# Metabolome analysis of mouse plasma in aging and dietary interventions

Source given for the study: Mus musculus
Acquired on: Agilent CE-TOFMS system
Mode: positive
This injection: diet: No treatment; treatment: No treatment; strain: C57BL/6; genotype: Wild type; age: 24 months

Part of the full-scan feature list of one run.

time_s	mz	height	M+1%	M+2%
340	116.986	4.2e3	-	-
340	457.353	3.1e3	-	-
341	66.196	1.3e4	-	-
341	66.160	1.3e4	-	-
341	107.073	3.8e3	-	-
342	65.930	1.0e4	-	-
342	93.050	3.8e3	-	-
343	68.017	4.2e3	-	-
343	67.361	2.6e3	-	-
344	182.038	2.9e3	-	-
348	425.213	6.9e3	-	-
348	97.171	4.4e3	-	-
348	68.021	3.7e3	-	-
349	66.253	8.3e3	-	-
349	66.160	1.3e4	-	-
349	116.997	4.8e3	-	-
349	162.991	4.6e3	-	-
349	64.016	3.3e3	-	-
350	68.014	4.0e3	-	-
351	67.257	2.8e3	-	-
353	64.980	2.6e3	-	-
355	66.653	4.4e3	-	-
355	116.986	4.2e3	-	-
355	297.239	2.9e3	-	-
356	66.160	1.3e4	-	-
356	66.870	3.6e3	-	-
357	117.006	2.8e3	-	-
360	66.710	4.1e3	-	-
361	425.220	6.6e3	-	-
362	55.037	1.0e4	-	-
363	165.059	5.1e3	-	-
363	66.526	5.0e3	-	-
365	66.160	1.3e4	-	-
365	107.069	4.0e3	-	-
365	182.033	3.3e3	-	-
365	66.983	3.1e3	-	-
365	457.353	2.6e3	-	-
366	83.149	2.8e3	-	-
366	183.211	2.6e3	-	-
367	66.206	9.6e3	-	-
367	413.324	3.9e3	-	-
367	68.076	2.7e3	-	-
367	162.995	3.8e3	-	-
367	107.072	3.7e3	-	-
368	162.991	4.2e3	-	-
368	135.028	3.1e3	-	-
369	68.022	3.7e3	-	-
370	377.330	3.2e3	-	-
372	55.037	1.1e4	-	-
373	68.997	5.7e3	-	-
373	66.813	3.7e3	-	-
373	68.023	4.1e3	-	-
373	457.353	2.7e3	-	-
373	164.984	2.6e3	-	-
375	283.205	4.5e3	-	-
375	132.992	3.7e3	-	-
376	56.974	1.3e4	-	-
376	290.852	1.3e4	-	-
376	659.984	1.3e4	-	-
376	106.949	1.2e4	-	-
376	441.190	1.0e4	23	-
376	70.991	9.2e3	-	-
376	327.229	8.9e3	23	-
376	371.255	7.6e3	-	-
376	79.990	6.6e3	-	-
376	190.912	6.1e3	-	-
376	341.246	5.4e3	25	-
376	385.277	5.1e3	-	-
376	313.217	4.0e3	21	-
376	269.191	3.4e3	-	-
377	124.923	7.3e3	-	-
377	326.208	4.3e3	-	-
377	429.305	3.9e3	-	-
377	297.227	3.7e3	-	-
377	357.240	3.6e3	30	-
377	208.886	3.0e3	-	-
377	415.283	6.1e3	20	14
377	138.033	4.9e3	-	-
378	459.313	4.4e3	-	-
378	503.338	3.3e3	33	-
378	473.329	3.0e3	-	-
382	66.024	8.9e3	-	-
383	65.996	9.0e3	-	-
383	369.302	3.7e3	-	-
383	83.149	2.6e3	-	-
384	66.160	1.3e4	-	-
384	316.287	3.1e3	-	-
385	65.921	9.7e3	-	-
386	87.079	2.7e3	-	-
387	65.939	1.0e4	-	-
387	164.984	2.6e3	-	-
389	425.220	5.7e3	-	-
389	97.172	4.1e3	-	-
389	93.049	3.5e3	-	-
390	116.997	4.2e3	-	-
390	659.994	3.7e3	-	-
393	369.302	4.0e3	-	-
393	107.069	3.7e3	-	-
393	67.266	2.7e3	-	-
394	66.333	6.7e3	-	-
395	66.568	4.9e3	-	-
395	151.095	4.1e3	-	-
395	83.149	2.7e3	-	-
396	66.230	9.0e3	-	-
396	107.073	3.8e3	-	-
396	152.130	2.9e3	-	-
397	153.035	6.1e3	-	-
397	66.705	4.2e3	-	-
397	125.039	2.9e3	-	-
398	67.233	2.9e3	-	-
398	297.239	2.8e3	-	-
399	66.024	8.5e3	-	-
399	116.986	4.7e3	-	-
399	117.006	2.8e3	-	-
399	135.023	2.7e3	-	-
399	68.020	4.4e3	-	-
399	173.062	3.9e3	-	-
401	66.973	3.3e3	-	-
401	65.780	1.3e4	-	-
401	66.841	3.8e3	-	-
402	165.059	4.6e3	-	-
403	93.050	4.3e3	-	-
404	70.065	9.6e3	-	-
404	419.384	2.7e3	-	-
405	489.318	4.2e3	-	-
407	457.353	3.0e3	34	-
407	66.615	4.5e3	-	-
409	67.323	2.6e3	-	-
409	68.997	5.5e3	-	-
409	107.073	3.2e3	-	-
410	55.037	1.0e4	-	-
411	66.181	1.3e4	-	-
411	66.681	4.3e3	-	-
412	135.028	2.9e3	-	-
413	66.230	8.5e3	-	-
413	66.578	4.8e3	-	-
413	116.986	4.0e3	-	-
413	457.346	2.9e3	-	-
414	162.991	4.1e3	-	-
414	66.827	3.7e3	-	-
414	64.017	3.3e3	-	-
415	66.324	6.9e3	-	-
415	153.031	6.2e3	-	-
415	66.747	4.0e3	-	-
415	68.023	4.0e3	-	-
416	107.069	3.9e3	-	-
417	66.620	4.6e3	-	-
418	425.213	6.1e3	-	-
418	457.353	2.8e3	-	-
418	135.023	2.7e3	-	-
419	425.219	6.3e3	-	-
419	153.031	6.1e3	-	-
419	97.173	3.8e3	-	-
421	66.898	3.5e3	-	-
421	68.019	4.6e3	-	-
421	151.095	4.3e3	-	-
422	64.020	3.0e3	-	-
424	122.059	3.4e3	-	-
424	64.980	2.7e3	-	-
425	413.324	3.7e3	-	-
425	164.991	2.8e3	-	-
431	93.053	3.4e3	-	-
431	66.973	3.2e3	-	-
431	68.076	2.6e3	-	-
432	66.653	4.7e3	-	-
435	66.254	7.8e3	-	-
435	297.246	2.6e3	-	-
436	107.069	4.0e3	-	-
436	64.016	3.0e3	-	-
437	425.213	6.8e3	-	-
437	67.238	2.8e3	-	-
439	55.037	1.1e4	-	-
439	205.196	8.1e3	17	-
440	65.809	1.3e4	-	-
440	251.073	3.2e3	-	-
441	66.667	4.5e3	-	-
442	66.993	3.1e3	-	-
445	66.160	1.3e4	-	-
446	67.238	3.0e3	-	-
447	116.996	4.8e3	-	-
447	64.016	3.2e3	-	-
448	65.991	8.8e3	-	-
448	68.022	4.0e3	-	-
449	153.031	7.2e3	-	-
449	164.984	2.8e3	-	-
449	93.050	3.8e3	-	-
449	182.033	3.6e3	-	-
450	66.413	5.9e3	-	-
451	135.027	2.9e3	-	-
451	66.780	3.8e3	-	-
451	162.991	3.8e3	-	-
453	288.254	6.6e3	-	-
453	107.069	3.8e3	-	-
453	66.945	3.2e3	-	-
453	297.239	3.1e3	-	-
455	66.456	5.2e3	-	-
456	162.995	4.0e3	-	-
457	377.330	3.2e3	-	-
457	66.874	3.5e3	-	-
457	93.053	3.4e3	-	-
